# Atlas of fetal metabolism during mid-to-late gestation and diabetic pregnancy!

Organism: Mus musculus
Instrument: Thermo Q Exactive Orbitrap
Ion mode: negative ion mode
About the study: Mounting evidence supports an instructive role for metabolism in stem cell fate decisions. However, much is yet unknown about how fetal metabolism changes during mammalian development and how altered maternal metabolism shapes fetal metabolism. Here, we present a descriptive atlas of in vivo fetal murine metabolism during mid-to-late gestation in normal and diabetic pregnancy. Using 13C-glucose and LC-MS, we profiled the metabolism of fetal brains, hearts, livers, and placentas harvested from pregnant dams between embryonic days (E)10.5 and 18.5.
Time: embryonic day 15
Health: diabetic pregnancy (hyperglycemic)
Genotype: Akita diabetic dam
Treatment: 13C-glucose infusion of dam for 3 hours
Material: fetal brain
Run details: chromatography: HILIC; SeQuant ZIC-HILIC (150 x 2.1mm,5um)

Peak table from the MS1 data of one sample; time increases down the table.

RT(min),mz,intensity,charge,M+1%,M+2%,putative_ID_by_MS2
5.66,168.0763,3.0e5,1,8,-,
5.72,179.0546,4.9e5,-,-,-,
5.77,172.9564,2.7e5,-,-,-,
5.83,114.0545,1.1e7,-,-,-,
5.83,254.0143,4.9e5,1,7,-,
5.87,294.9922,5.3e5,-,-,-,
5.87,254.0329,2.9e5,-,-,-,
5.93,270.0643,1.7e6,1,9,4,
5.93,189.0026,6.0e5,-,-,-,
5.93,226.0378,5.9e5,1,7,5,
5.93,300.0382,3.3e5,1,9,7,
5.98,180.0652,5.9e6,1,9,-,
5.98,94.9790,2.1e6,-,-,-,
5.98,115.0578,9.0e5,-,-,-,
5.98,383.1210,6.0e5,1,19,-,
5.98,202.0472,4.3e5,1,11,-,
5.98,391.1530,4.1e5,1,19,-,
5.98,116.0611,3.3e5,1,13,-,
5.98,334.9901,2.9e5,1,10,-,
5.98,354.0304,2.8e5,1,12,-,
6.03,295.0829,3.1e5,1,16,-,
6.09,136.0316,1.1e6,1,11,26,
6.09,151.0596,4.9e5,1,8,-,
6.09,139.0417,3.0e5,-,-,-,
6.14,164.0371,3.4e5,-,-,-,
6.19,287.0510,3.6e6,1,12,2,
6.24,163.0233,8.3e5,1,5,-,
6.24,111.0183,4.6e5,-,-,-,
6.24,133.0127,3.2e5,1,5,39,
6.29,222.0971,2.7e6,1,8,1,
6.29,101.0228,1.6e6,1,4,-,
6.29,173.0916,1.3e6,1,8,-,
6.29,327.0555,1.1e6,-,-,-,
6.29,383.1127,7.2e5,1,16,4,S-adenosylhomocysteine; C14H20N6O5S [M-H]-
6.29,181.0274,4.0e5,1,5,-,
6.29,220.1177,3.9e5,1,10,-,
6.34,135.0283,1.5e7,-,-,-,
6.34,315.0919,3.5e5,1,17,-,
6.39,245.0421,2.8e6,1,7,1,
6.39,167.0195,1.9e6,1,5,-,
6.39,210.9999,4.9e5,1,8,-,
6.39,323.0776,3.8e5,1,16,6,
6.39,303.0571,3.0e5,1,11,-,
6.45,102.0545,6.4e5,1,4,-,
6.50,96.9682,4.3e6,1,1,38,
6.50,165.0389,1.3e6,1,6,-,
6.50,270.9450,9.9e5,1,7,98,
6.50,197.8065,4.2e5,-,-,-,
6.50,195.8095,3.3e5,-,-,-,
6.50,196.0731,3.0e5,-,-,-,
6.50,258.9813,2.9e5,1,11,104,
6.55,215.0315,1.9e6,1,13,34,
6.55,320.0908,1.0e6,1,13,-,
6.61,246.0560,3.5e5,1,7,-,
6.66,145.0126,7.1e5,1,5,-,
6.71,280.1027,1.8e6,1,22,11,
6.71,250.0921,1.1e6,1,27,15,
6.71,208.9845,9.5e5,-,-,-,
6.71,286.1228,5.3e5,-,-,-,
6.71,256.1123,3.8e5,-,-,-,
6.71,253.1022,3.0e5,1,22,17,
6.71,286.0689,2.7e5,1,23,33,
6.76,226.9952,1.0e7,1,6,34,
6.76,217.0472,5.0e6,1,9,32,
6.76,242.0328,3.8e6,1,7,4,
6.76,181.0703,2.8e6,1,10,3,
6.76,308.0976,1.2e6,1,12,-,
6.76,226.0112,7.9e5,1,7,34,
6.76,189.0026,7.4e5,1,7,4,
6.76,223.0673,5.9e5,-,-,-,
6.76,208.9333,5.2e5,-,-,-,
6.76,371.1349,5.2e5,1,22,11,
6.76,117.0177,4.6e5,-,-,-,
6.76,288.1190,4.4e5,1,15,-,
6.76,189.0867,4.0e5,-,-,-,
6.76,187.0904,3.6e5,-,-,-,
6.76,176.0081,3.3e5,-,-,-,
6.76,99.0072,3.2e5,-,-,-,
6.76,210.9815,3.0e5,-,-,-,
6.82,118.0494,1.8e7,1,4,1,
6.82,385.1142,1.4e6,1,15,6,
6.82,173.0076,9.3e5,1,7,-,
6.82,157.0351,9.2e5,-,-,-,
6.82,300.1287,8.4e5,1,15,-,
6.82,206.0292,4.3e5,-,-,-,
6.82,384.1180,3.4e5,-,-,-,
6.82,383.0452,3.4e5,1,19,-,
6.82,308.1145,2.9e5,-,-,-,
6.82,142.9970,2.7e5,-,-,-,
6.87,195.0496,2.9e7,1,7,1,
6.87,387.0765,1.3e6,1,14,4,
6.87,275.0530,1.2e6,1,12,36,
6.87,310.0768,1.1e6,1,12,-,
6.87,264.1079,4.9e5,1,27,17,
6.87,254.0143,4.2e5,-,-,-,
6.87,292.0662,4.0e5,-,-,-,
6.87,435.1337,3.5e5,-,-,-,
6.87,399.0932,3.4e5,1,13,-,
6.87,322.0936,2.9e5,-,-,-,
6.87,358.1342,2.7e5,-,-,-,
